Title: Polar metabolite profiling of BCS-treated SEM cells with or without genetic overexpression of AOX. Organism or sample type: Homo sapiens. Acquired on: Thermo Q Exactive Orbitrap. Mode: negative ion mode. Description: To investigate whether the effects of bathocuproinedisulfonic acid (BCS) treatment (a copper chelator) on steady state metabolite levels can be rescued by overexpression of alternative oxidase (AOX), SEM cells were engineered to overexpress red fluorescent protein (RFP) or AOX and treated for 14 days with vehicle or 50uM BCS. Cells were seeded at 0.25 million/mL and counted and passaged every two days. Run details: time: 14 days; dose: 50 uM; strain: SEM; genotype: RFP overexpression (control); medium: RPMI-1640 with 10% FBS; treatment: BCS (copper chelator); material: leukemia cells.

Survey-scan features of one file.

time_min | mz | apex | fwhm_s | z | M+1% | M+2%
7.30 | 182.995 | 1.7e5 | 18 | - | - | -
7.30 | 291.024 | 1.6e5 | 9 | - | - | -
7.30 | 197.977 | 1.4e5 | 15 | - | - | -
7.30 | 151.994 | 1.4e5 | 48 | - | - | -
7.30 | 219.014 | 1.3e5 | 13 | - | - | -
7.30 | 426.070 | 1.3e5 | 3 | - | - | -
7.30 | 183.988 | 1.2e5 | 21 | - | - | -
7.30 | 387.821 | 1.2e5 | 9 | - | - | -
7.30 | 281.028 | 7.9e4 | 7 | - | - | -
7.30 | 297.153 | 7.1e4 | 4 | - | - | -
7.30 | 319.987 | 6.1e4 | 6 | - | - | -
7.30 | 619.040 | 6.0e4 | 3 | - | - | -
7.30 | 407.027 | 5.9e4 | 11 | - | - | -
7.30 | 309.171 | 5.5e4 | 4 | - | - | -
7.32 | 265.056 | 1.8e5 | 13 | - | - | -
7.32 | 164.989 | 1.5e5 | 15 | - | - | -
7.32 | 525.045 | 1.0e5 | 7 | - | - | -
7.32 | 135.945 | 9.8e4 | 54 | - | - | -
7.32 | 199.134 | 7.7e4 | 10 | - | - | -
7.32 | 423.039 | 6.7e4 | 10 | - | - | -
7.32 | 100.012 | 6.0e4 | 12 | - | - | -
7.34 | 379.978 | 1.2e5 | 24 | - | - | -
7.35 | 120.070 | 9.7e5 | 13 | - | - | -
7.35 | 124.023 | 5.2e5 | 51 | - | - | -
7.35 | 106.996 | 1.8e5 | 9 | - | - | -
7.35 | 197.995 | 1.2e5 | 36 | - | - | -
7.35 | 209.003 | 8.7e4 | 29 | - | - | -
7.35 | 96.009 | 6.8e4 | 42 | - | - | -
7.35 | 220.147 | 5.6e4 | 6 | - | - | -
7.35 | 322.980 | 5.5e4 | 25 | - | - | -
7.37 | 255.062 | 1.6e5 | 7 | - | - | -
7.37 | 151.061 | 3.4e5 | 15 | - | - | -
7.37 | 215.020 | 1.6e5 | 12 | - | - | -
7.37 | 367.006 | 9.2e4 | 7 | - | - | -
7.37 | 124.018 | 8.0e4 | 26 | - | - | -
7.37 | 86.025 | 7.7e4 | 7 | - | - | -
7.37 | 382.982 | 6.8e4 | 15 | - | - | -
7.37 | 197.913 | 6.2e4 | 7 | - | - | -
7.37 | 221.082 | 6.0e4 | 6 | - | - | -
7.37 | 287.058 | 5.5e4 | 15 | - | - | -
7.39 | 381.989 | 1.3e5 | 17 | - | - | -
7.39 | 584.976 | 1.0e5 | 6 | - | - | -
7.40 | 260.992 | 1.1e6 | 3 | 1 | 9 | -
7.40 | 274.000 | 1.1e6 | 3 | - | - | -
7.40 | 275.013 | 1.0e6 | 3 | 1 | 17 | -
7.40 | 275.979 | 9.9e5 | 3 | - | - | -
7.40 | 110.991 | 8.3e5 | 6 | - | - | -
7.40 | 586.993 | 7.9e5 | 3 | - | - | -
7.40 | 228.012 | 7.5e5 | 3 | - | - | -
7.40 | 303.974 | 6.6e5 | 3 | - | - | -
7.40 | 426.937 | 6.2e5 | 3 | - | - | -
7.40 | 276.987 | 5.9e5 | 3 | - | - | -
7.40 | 261.980 | 4.6e5 | 3 | - | - | -
7.40 | 232.974 | 3.7e5 | 4 | - | - | -
7.40 | 321.985 | 3.5e5 | 3 | - | - | -
7.40 | 305.032 | 2.9e5 | 10 | - | - | -
7.40 | 416.947 | 2.9e5 | 3 | - | - | -
7.40 | 151.040 | 2.8e5 | 56 | - | - | -
7.40 | 233.982 | 2.6e5 | 4 | - | - | -
7.40 | 625.951 | 2.2e5 | 3 | - | - | -
7.40 | 398.957 | 2.2e5 | 3 | - | - | -
7.40 | 168.984 | 2.2e5 | 10 | - | - | -
7.40 | 332.062 | 2.1e5 | 6 | - | - | -
7.40 | 277.995 | 2.0e5 | 3 | - | - | -
7.40 | 241.020 | 1.8e5 | 4 | - | - | -
7.40 | 458.902 | 1.7e5 | 30 | - | - | -
7.40 | 339.200 | 1.4e5 | 12 | - | - | -
7.40 | 302.052 | 1.2e5 | 4 | - | - | -
7.40 | 428.934 | 1.2e5 | 4 | - | - | -
7.40 | 245.015 | 1.1e5 | 3 | - | - | -
7.40 | 144.030 | 9.6e4 | 16 | - | - | -
7.40 | 129.030 | 8.2e4 | 45 | - | - | -
7.40 | 379.008 | 8.0e4 | 3 | - | - | -
7.40 | 135.986 | 7.9e4 | 7 | - | - | -
7.40 | 213.149 | 7.0e4 | 7 | - | - | -
7.40 | 244.007 | 6.3e4 | 4 | - | - | -
7.40 | 277.944 | 6.1e4 | 4 | - | - | -
7.40 | 608.975 | 5.6e4 | 13 | - | - | -
7.40 | 366.970 | 5.6e4 | 4 | - | - | -
7.42 | 171.030 | 9.0e5 | 27 | 1 | 6 | -
7.42 | 461.074 | 6.8e5 | 16 | 1 | 18 | 4
7.42 | 460.078 | 1.7e5 | 15 | - | - | -
7.42 | 303.036 | 1.6e5 | 13 | 1 | 33 | -
7.42 | 531.116 | 1.1e5 | 7 | - | - | -
7.42 | 453.088 | 1.0e5 | 16 | - | - | -
7.42 | 375.074 | 9.2e4 | 9 | - | - | -
7.42 | 207.023 | 9.0e4 | 50 | - | - | -
7.42 | 469.083 | 8.3e4 | 13 | - | - | -
7.42 | 112.999 | 6.5e4 | 7 | - | - | -
7.42 | 509.033 | 6.2e4 | 30 | - | - | -
7.44 | 479.085 | 2.1e5 | 15 | 1 | 26 | -
7.44 | 355.052 | 1.7e5 | 6 | 1 | 17 | -
7.45 | 123.015 | 9.0e5 | 42 | - | - | -
7.45 | 75.009 | 8.7e5 | 62 | - | - | -
7.45 | 347.026 | 3.2e5 | 31 | - | - | -
7.45 | 254.015 | 1.7e5 | 24 | - | - | -
7.45 | 476.085 | 1.7e5 | 12 | - | - | -
7.45 | 127.999 | 1.6e5 | 42 | - | - | -
7.45 | 219.032 | 1.2e5 | 7 | - | - | -
7.45 | 487.094 | 8.9e4 | 14 | - | - | -
7.45 | 201.981 | 8.8e4 | 56 | - | - | -
7.45 | 172.142 | 6.1e4 | 10 | - | - | -
7.45 | 221.030 | 6.0e4 | 7 | - | - | -
7.45 | 464.991 | 5.8e4 | 45 | - | - | -
7.47 | 460.900 | 7.9e4 | 30 | - | - | -
7.47 | 274.000 | 1.1e6 | 3 | - | - | -
7.47 | 121.029 | 9.0e5 | 5 | - | - | -
7.47 | 275.013 | 8.1e5 | 3 | 1 | 15 | -
7.47 | 362.993 | 7.5e5 | 3 | 1 | 13 | -
7.47 | 273.976 | 5.8e5 | 4 | - | - | -
7.47 | 260.992 | 5.6e5 | 3 | 1 | 9 | 9
7.47 | 276.987 | 5.3e5 | 4 | - | - | -
7.47 | 350.976 | 5.2e5 | 4 | - | - | -
7.47 | 426.937 | 5.2e5 | 3 | - | - | -
7.47 | 275.979 | 5.1e5 | 4 | - | - | -
7.47 | 586.993 | 4.7e5 | 4 | 1 | 24 | -
7.47 | 166.054 | 4.2e5 | 47 | - | - | -
7.47 | 228.012 | 3.5e5 | 3 | - | - | -
7.47 | 330.047 | 2.9e5 | 25 | - | - | -
7.47 | 261.981 | 2.7e5 | 4 | - | - | -
7.47 | 321.985 | 2.5e5 | 4 | - | - | -
7.47 | 416.947 | 1.8e5 | 3 | 1 | 21 | -
7.47 | 311.169 | 1.7e5 | 57 | - | - | -
7.47 | 321.001 | 1.6e5 | 3 | - | - | -
7.47 | 277.994 | 1.5e5 | 4 | - | - | -
7.47 | 197.977 | 1.4e5 | 16 | - | - | -
7.47 | 213.186 | 1.4e5 | 47 | - | - | -
7.47 | 625.951 | 1.4e5 | 4 | - | - | -
7.47 | 198.986 | 1.3e5 | 54 | - | - | -
7.47 | 118.041 | 1.2e5 | 95 | - | - | -
7.47 | 185.118 | 1.1e5 | 53 | - | - | -
7.47 | 177.092 | 1.0e5 | 91 | - | - | -
7.47 | 298.047 | 9.6e4 | 38 | - | - | -
7.47 | 207.034 | 9.6e4 | 14 | - | - | -
7.47 | 245.015 | 9.2e4 | 4 | - | - | -
7.47 | 249.170 | 8.2e4 | 29 | - | - | -
7.47 | 219.015 | 8.0e4 | 18 | - | - | -
7.47 | 275.996 | 7.6e4 | 4 | - | - | -
7.47 | 367.052 | 7.5e4 | 4 | - | - | -
7.47 | 302.052 | 7.4e4 | 4 | - | - | -
7.47 | 322.004 | 7.4e4 | 4 | - | - | -
7.47 | 125.024 | 7.3e4 | 21 | - | - | -
7.47 | 375.038 | 6.5e4 | 4 | - | - | -
7.49 | 323.043 | 6.0e4 | 11 | - | - | -
7.50 | 80.965 | 7.9e5 | 24 | - | - | -
7.50 | 249.150 | 1.2e5 | 55 | - | - | -
7.50 | 72.993 | 9.5e4 | 44 | - | - | -
7.50 | 303.045 | 9.0e4 | 15 | - | - | -
7.50 | 407.047 | 7.0e4 | 21 | - | - | -
7.52 | 206.031 | 1.3e6 | 24 | - | - | -
7.52 | 171.139 | 5.4e5 | 149 | - | - | -
7.52 | 87.045 | 3.4e5 | 63 | - | - | -
7.52 | 189.091 | 2.1e5 | 12 | - | - | -
7.52 | 424.054 | 1.1e5 | 29 | - | - | -
7.52 | 527.043 | 6.5e4 | 29 | - | - | -
7.52 | 191.011 | 6.2e4 | 8 | - | - | -
7.52 | 398.057 | 6.1e4 | 27 | - | - | -
7.54 | 297.047 | 4.2e5 | 50 | - | - | -
7.55 | 143.108 | 1.0e6 | 62 | - | - | -
7.55 | 121.029 | 8.8e5 | 12 | 1 | 8 | -
7.55 | 115.076 | 8.7e5 | 11 | - | - | -
7.55 | 199.170 | 5.5e5 | 146 | 1 | 13 | -
7.55 | 171.066 | 2.1e5 | 77 | - | - | -
7.55 | 356.998 | 1.5e5 | 30 | - | - | -
7.55 | 149.046 | 1.1e5 | 20 | - | - | -
7.55 | 204.088 | 1.1e5 | 14 | - | - | -
7.55 | 166.040 | 1.0e5 | 48 | - | - | -
7.55 | 152.981 | 6.2e4 | 29 | - | - | -
7.57 | 113.024 | 1.2e5 | 74 | - | - | -
7.57 | 210.034 | 8.9e4 | 33 | - | - | -
7.57 | 785.157 | 7.5e4 | 6 | - | - | -
7.57 | 187.061 | 6.0e4 | 41 | - | - | -
7.60 | 112.988 | 5.6e5 | 23 | - | - | -
7.60 | 425.057 | 1.3e5 | 11 | - | - | -
7.60 | 170.994 | 1.1e5 | 18 | - | - | -
7.60 | 127.040 | 1.1e5 | 35 | - | - | -
7.60 | 201.113 | 1.0e5 | 44 | - | - | -
7.60 | 291.008 | 8.6e4 | 20 | - | - | -
7.60 | 335.000 | 7.1e4 | 9 | - | - | -
7.60 | 257.030 | 6.7e4 | 12 | - | - | -
7.60 | 423.068 | 6.3e4 | 24 | - | - | -
7.62 | 127.004 | 2.2e5 | 26 | - | - | -
7.62 | 784.155 | 1.5e5 | 12 | - | - | -
7.62 | 405.048 | 1.1e5 | 32 | - | - | -
7.62 | 81.046 | 6.0e4 | 29 | - | - | -
7.65 | 406.044 | 3.5e5 | 33 | - | - | -
7.65 | 162.041 | 1.8e5 | 45 | - | - | -
7.65 | 127.076 | 1.2e5 | 51 | - | - | -
7.65 | 235.170 | 1.1e5 | 50 | - | - | -
7.65 | 172.958 | 1.0e5 | 27 | - | - | -
7.65 | 134.046 | 7.8e4 | 11 | - | - | -
7.65 | 217.016 | 6.9e4 | 27 | - | - | -
7.65 | 130.051 | 6.3e4 | 12 | - | - | -
7.65 | 198.060 | 5.7e4 | 23 | - | - | -
7.65 | 167.038 | 5.7e4 | 14 | - | - | -
7.67 | 138.986 | 8.9e5 | 6 | - | - | -
7.67 | 229.986 | 4.7e5 | 3 | - | - | -
7.67 | 408.059 | 3.5e5 | 34 | - | - | -
7.67 | 426.937 | 3.4e5 | 3 | 1 | 14 | -
7.67 | 274.000 | 2.8e5 | 3 | - | - | -
